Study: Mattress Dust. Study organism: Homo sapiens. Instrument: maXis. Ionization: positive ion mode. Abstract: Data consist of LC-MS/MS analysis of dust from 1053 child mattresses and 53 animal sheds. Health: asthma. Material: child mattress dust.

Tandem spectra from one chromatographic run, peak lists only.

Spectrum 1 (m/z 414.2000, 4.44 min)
"139.033","81"
"153.023","87"
"171.035","121"
"183.069","44"
"189.041","74"
"197.049","42"
"209.049","242"
"210.054","53"
"227.058","999"
"228.057","100"
"245.068","891"
"246.067","96"
"263.078","428"

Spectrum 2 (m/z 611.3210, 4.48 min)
"301.069","61"
"551.312","47"
"611.325","999"

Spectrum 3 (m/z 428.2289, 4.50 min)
"133.086","61"
"163.030","44"
"177.113","49"
"189.041","45"
"425.728","64"
"428.228","999"

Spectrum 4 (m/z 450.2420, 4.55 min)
"133.086","53"
"218.102","48"
"233.060","47"
"287.148","43"
"447.234","45"
"447.738","62"
"448.235","48"
"450.241","999"

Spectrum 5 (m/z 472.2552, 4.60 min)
"133.087","65"
"174.070","47"
"177.114","58"
"189.044","56"
"277.093","41"
"469.245","91"
"469.750","86"
"472.253","999"

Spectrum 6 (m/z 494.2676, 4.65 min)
"133.085","84"
"177.111","96"
"277.091","44"
"491.249","77"
"491.762","52"
"494.268","999"

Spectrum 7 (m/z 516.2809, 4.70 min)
"131.071","55"
"133.085","72"
"144.076","105"
"177.111","56"
"221.146","52"
"513.766","67"
"516.281","999"

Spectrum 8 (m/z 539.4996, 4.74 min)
"395.473","999"
"498.485","934"
"507.486","730"

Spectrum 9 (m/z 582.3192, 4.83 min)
"144.074","49"
"579.816","52"
"582.319","999"

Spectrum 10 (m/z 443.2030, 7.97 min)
"142.939","187"
"363.248","121"
"419.170","53"
"443.200","999"

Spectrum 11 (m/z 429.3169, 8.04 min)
"307.256","40"
"308.254","34"
"323.309","136"
"324.319","87"
"429.317","999"

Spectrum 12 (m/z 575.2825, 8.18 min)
"133.082","56"
"149.024","53"
"193.052","56"
"455.333","99"
"456.334","109"
"575.280","999"

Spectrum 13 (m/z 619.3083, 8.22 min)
"239.089","24"
"499.360","41"
"500.368","23"
"539.359","26"
"617.368","28"
"617.426","22"
"619.308","999"

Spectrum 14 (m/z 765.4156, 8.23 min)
"765.414","999"

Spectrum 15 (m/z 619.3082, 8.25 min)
"133.087","30"
"177.112","29"
"499.360","86"
"500.356","39"
"539.338","17"
"617.370","26"
"619.308","999"

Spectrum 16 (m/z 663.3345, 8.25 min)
"543.385","51"
"544.389","27"
"545.394","13"
"561.386","13"
"583.380","16"
"663.337","999"

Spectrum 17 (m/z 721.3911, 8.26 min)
"309.274","50"
"721.389","999"

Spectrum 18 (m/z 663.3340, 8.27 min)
"543.386","61"
"544.377","14"
"561.393","16"
"562.405","12"
"563.392","17"
"663.334","999"

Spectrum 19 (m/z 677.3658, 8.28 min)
"133.088","97"
"583.445","39"
"595.335","57"
"597.334","54"
"600.467","37"
"677.362","999"

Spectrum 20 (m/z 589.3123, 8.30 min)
"127.038","30"
"155.067","37"
"171.063","38"
"243.120","44"
"259.103","34"
"263.106","32"
"589.313","999"

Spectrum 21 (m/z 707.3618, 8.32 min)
"133.086","37"
"587.413","49"
"605.409","43"
"607.419","27"
"707.360","999"

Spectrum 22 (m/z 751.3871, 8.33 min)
"649.441","51"
"650.451","28"
"651.456","63"
"751.385","999"

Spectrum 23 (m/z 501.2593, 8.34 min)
"155.063","50"
"396.190","48"
"501.259","999"

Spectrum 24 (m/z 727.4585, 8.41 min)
"649.446","45"
"727.458","999"

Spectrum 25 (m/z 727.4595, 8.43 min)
"727.457","999"

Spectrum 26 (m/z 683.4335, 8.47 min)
"683.433","999"

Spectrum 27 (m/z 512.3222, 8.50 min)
"133.085","44"
"144.074","30"
"166.089","29"
"170.200","33"
"177.109","37"
"333.189","28"
"377.213","63"
"389.213","42"
"509.321","30"
"509.815","30"
"512.322","999"

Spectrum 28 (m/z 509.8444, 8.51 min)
"133.086","65"
"144.080","35"
"155.065","35"
"155.098","40"
"166.091","33"
"171.063","39"
"177.111","73"
"188.100","36"
"333.184","47"
"419.224","31"
"421.210","43"
"433.186","54"
"507.327","999"
"508.332","316"

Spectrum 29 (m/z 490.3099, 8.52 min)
"133.086","60"
"144.076","51"
"166.092","32"
"177.112","78"
"221.137","44"
"289.158","53"
"333.183","61"
"377.208","55"
"399.275","29"
"419.220","37"
"487.353","34"
"487.808","39"
"490.309","999"

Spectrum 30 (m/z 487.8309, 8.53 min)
"133.086","999"
"144.076","582"
"166.089","243"
"177.112","629"
"221.135","312"
"289.162","335"
"331.170","333"
"333.187","349"
"375.197","257"
"377.212","331"
"429.287","208"
"463.248","271"
"481.260","214"
"485.347","352"

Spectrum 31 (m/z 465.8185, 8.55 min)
"133.088","75"
"166.093","57"
"177.111","114"
"188.102","48"
"199.094","50"
"221.136","51"
"233.067","47"
"289.161","99"
"333.185","96"
"377.204","82"
"463.302","999"
"464.306","646"

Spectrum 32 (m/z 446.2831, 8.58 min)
"133.086","70"
"283.261","71"
"284.260","57"
"289.154","62"
"333.185","117"
"446.282","999"

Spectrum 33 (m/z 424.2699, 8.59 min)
"177.108","150"
"309.273","354"
"324.322","708"
"385.165","107"
"393.211","94"
"421.256","93"
"421.763","117"
"424.270","999"

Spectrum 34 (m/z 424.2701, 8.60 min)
"309.277","46"
"324.324","999"
"385.174","21"
"424.271","117"

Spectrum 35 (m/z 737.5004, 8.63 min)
"177.113","5"
"737.501","999"

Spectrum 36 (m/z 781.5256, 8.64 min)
"781.525","999"

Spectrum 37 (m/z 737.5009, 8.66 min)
"737.499","999"

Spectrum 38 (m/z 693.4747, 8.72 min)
"133.092","27"
"693.473","999"

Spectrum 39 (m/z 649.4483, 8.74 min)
"133.083","16"
"649.448","999"

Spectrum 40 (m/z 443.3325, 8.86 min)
"296.327","80"
"309.276","328"
"310.282","94"
"323.292","41"
"443.332","999"

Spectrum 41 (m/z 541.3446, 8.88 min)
"144.076","45"
"177.111","71"
"333.177","56"
"377.210","40"
"538.839","60"
"541.343","999"

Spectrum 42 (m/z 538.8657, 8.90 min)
"124.081","346"
"133.086","564"
"144.076","603"
"166.087","526"
"177.111","999"
"215.129","744"
"283.257","761"
"333.185","681"
"377.210","686"
"525.291","293"

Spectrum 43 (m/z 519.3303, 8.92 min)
"133.085","31"
"144.078","67"
"162.991","65"
"166.087","32"
"177.112","46"
"178.987","39"
"221.141","34"
"233.070","35"
"333.181","47"
"359.203","40"
"413.279","38"
"516.832","65"
"517.369","518"
"519.328","999"

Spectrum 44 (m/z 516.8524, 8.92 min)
"111.071","232"
"133.087","999"
"144.077","464"
"166.093","236"
"177.111","360"
"188.096","262"
"221.135","315"
"289.156","247"
"333.181","671"
"378.212","253"
"413.284","268"

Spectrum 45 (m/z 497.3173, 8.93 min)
"133.087","48"
"144.077","31"
"166.089","33"
"177.112","79"
"199.093","19"
"222.145","19"
"289.164","31"
"333.185","33"
"375.190","23"
"377.216","30"
"421.239","38"
"481.263","37"
"494.307","39"
"497.317","999"

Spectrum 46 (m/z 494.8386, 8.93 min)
"133.086","999"
"144.077","269"
"166.090","462"
"177.111","777"
"178.115","222"
"188.098","243"
"289.166","308"
"333.187","501"
"377.211","269"
"385.245","182"
"413.288","187"
"463.259","200"
"481.263","266"

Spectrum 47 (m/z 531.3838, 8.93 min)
"529.349","35"
"531.385","999"

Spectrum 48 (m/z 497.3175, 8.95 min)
"133.085","131"
"144.076","34"
"177.112","48"
"199.100","37"
"333.184","68"
"377.214","73"
"427.210","89"
"494.306","45"
"497.318","999"

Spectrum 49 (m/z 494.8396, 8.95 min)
"133.087","999"
"144.076","508"
"177.112","543"
"188.104","265"
"221.136","398"
"333.191","524"
"427.211","563"
"463.251","272"

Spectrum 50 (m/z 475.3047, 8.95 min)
"133.086","44"
"134.088","28"
"144.077","52"
"177.111","52"
"289.161","26"
"333.187","43"
"375.196","32"
"377.208","52"
"419.224","25"
"437.236","26"
"472.296","60"
"472.803","41"
"473.343","464"
"475.305","999"

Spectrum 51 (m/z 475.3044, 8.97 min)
"133.085","72"
"144.077","57"
"166.090","60"
"188.103","43"
"221.134","45"
"289.157","58"
"333.188","65"
"377.214","99"
"413.287","42"
"421.241","44"
"472.290","72"
"472.792","86"
"473.341","385"
"475.304","999"

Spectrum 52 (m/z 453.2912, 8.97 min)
"133.089","73"
"144.072","66"
"177.112","98"
"333.183","74"
"377.219","55"
"399.268","62"
"450.786","77"
"453.292","999"

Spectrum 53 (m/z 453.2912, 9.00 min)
"144.077","60"
"177.113","107"
"377.204","82"
"450.275","50"
"453.291","999"

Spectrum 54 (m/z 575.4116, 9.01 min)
"575.413","999"

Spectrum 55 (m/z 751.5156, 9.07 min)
"751.514","999"

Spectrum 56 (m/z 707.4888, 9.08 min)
"707.391","6"
"707.490","999"

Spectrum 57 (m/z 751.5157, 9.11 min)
"283.259","53"
"751.514","999"

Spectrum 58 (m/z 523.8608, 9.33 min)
"133.086","885"
"144.077","212"
"166.087","288"
"177.111","999"
"210.118","292"
"327.204","276"
"333.185","416"

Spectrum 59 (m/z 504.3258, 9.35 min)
"133.087","84"
"144.076","59"
"166.090","39"
"177.112","72"
"333.181","86"
"377.217","80"
"501.369","52"
"502.366","51"
"504.325","999"

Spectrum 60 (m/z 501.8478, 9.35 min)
"133.087","950"
"144.077","999"
"177.111","562"
"178.109","406"
"290.156","330"
"333.186","533"
"377.211","370"
"419.228","315"
"421.236","323"
"435.205","354"
"443.297","273"

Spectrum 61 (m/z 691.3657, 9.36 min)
"571.418","43"
"691.365","999"

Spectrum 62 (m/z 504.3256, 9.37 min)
"133.086","83"
"166.087","52"
"177.111","84"
"333.188","46"
"377.209","61"
"502.379","45"
"504.323","999"

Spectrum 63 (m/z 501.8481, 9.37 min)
"102.070","360"
"133.085","999"
"144.077","412"
"166.087","370"
"177.112","748"
"333.188","492"
"377.209","354"

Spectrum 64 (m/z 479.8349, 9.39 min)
"133.085","999"
"144.077","440"
"177.111","664"
"289.161","288"
"333.186","391"
"377.214","505"
"399.270","300"
"437.237","292"
"457.283","238"

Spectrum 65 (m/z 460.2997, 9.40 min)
"177.109","65"
"333.188","49"
"377.211","67"
"437.232","47"
"457.299","59"
"457.796","43"
"458.345","56"
"460.298","999"

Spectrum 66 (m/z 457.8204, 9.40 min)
"133.086","543"
"144.076","769"
"166.090","559"
"177.112","999"
"385.256","430"
"437.232","440"

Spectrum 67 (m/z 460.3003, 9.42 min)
"133.085","72"
"144.077","117"
"177.111","47"
"333.186","71"
"377.217","65"
"457.794","72"
"458.344","88"
"460.299","999"

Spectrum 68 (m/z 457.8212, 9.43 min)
"133.085","999"
"144.074","821"
"188.096","717"
"221.133","643"
"251.077","746"
"377.218","717"
"399.270","614"

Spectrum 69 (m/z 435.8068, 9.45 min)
"133.088","999"
"233.069","901"
"333.182","950"

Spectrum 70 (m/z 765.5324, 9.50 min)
"765.531","999"

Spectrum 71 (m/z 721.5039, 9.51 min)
"721.503","999"

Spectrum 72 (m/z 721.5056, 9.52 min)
"720.423","14"
"721.506","999"

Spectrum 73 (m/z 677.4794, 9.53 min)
"677.480","999"

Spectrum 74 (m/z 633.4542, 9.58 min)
"633.453","999"

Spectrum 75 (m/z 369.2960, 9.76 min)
"106.088","94"
"311.293","113"
"354.334","52"
"369.296","999"

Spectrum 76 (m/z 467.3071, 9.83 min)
"133.088","193"
"144.079","114"
"177.113","118"
"375.201","101"
"421.239","142"
"467.304","999"

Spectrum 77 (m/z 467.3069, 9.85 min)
"133.088","159"
"144.075","126"
"166.090","102"
"188.103","99"
"333.193","98"
"421.250","92"
"467.307","999"

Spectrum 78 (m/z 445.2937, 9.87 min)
"442.281","135"
"443.340","221"
"445.292","999"

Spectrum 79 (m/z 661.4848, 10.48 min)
"659.473","18"
"661.483","999"

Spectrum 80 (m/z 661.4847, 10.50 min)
"659.470","16"
"661.484","999"

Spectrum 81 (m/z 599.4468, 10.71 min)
"135.045","999"
"136.048","47"
"161.097","111"
"162.098","52"
"269.117","94"
"309.142","47"
"599.447","565"

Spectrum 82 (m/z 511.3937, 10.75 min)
"511.394","999"

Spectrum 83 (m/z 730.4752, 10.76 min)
"133.086","77"
"144.075","128"
"166.091","64"
"177.116","64"
"210.113","73"
"289.161","54"
"730.475","999"

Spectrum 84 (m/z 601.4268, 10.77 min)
"135.043","159"
"147.118","70"
"161.059","45"
"161.095","56"
"189.054","999"
"190.057","104"
"191.062","36"
"253.158","40"
"265.079","36"
"293.154","47"
"321.147","207"
"322.152","66"
"599.451","60"
"601.427","413"

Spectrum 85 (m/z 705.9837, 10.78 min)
"133.087","799"
"144.074","891"
"146.094","353"
"166.087","347"
"177.111","999"
"188.101","424"
"210.112","443"
"232.126","378"
"333.182","369"
"377.217","458"
"421.243","519"
"701.394","433"

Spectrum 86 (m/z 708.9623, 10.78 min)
"133.089","71"
"144.077","78"
"166.089","84"
"188.102","58"
"333.182","54"
"708.963","999"

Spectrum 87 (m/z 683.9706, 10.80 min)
"133.086","686"
"144.077","999"
"166.090","584"
"177.111","789"
"221.141","300"
"265.167","366"
"419.224","300"

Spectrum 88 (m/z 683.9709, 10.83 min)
"117.091","436"
"131.073","340"
"133.087","999"
"144.078","510"
"177.111","881"
"311.294","526"
"421.229","841"

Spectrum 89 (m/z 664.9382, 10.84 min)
"133.088","96"
"144.077","90"
"166.088","46"
"177.109","116"
"333.190","69"
"377.214","43"
"421.232","39"
"664.937","999"

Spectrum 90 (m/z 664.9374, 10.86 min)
"133.086","62"
"144.077","59"
"166.090","117"
"177.112","72"
"188.103","56"
"210.118","43"
"377.215","50"
"420.223","36"
"664.935","999"

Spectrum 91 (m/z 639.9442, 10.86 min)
"133.086","542"
"144.075","419"
"166.086","999"
"177.114","708"
"188.102","639"
"199.089","280"
"254.142","331"
"283.262","457"
"311.291","518"
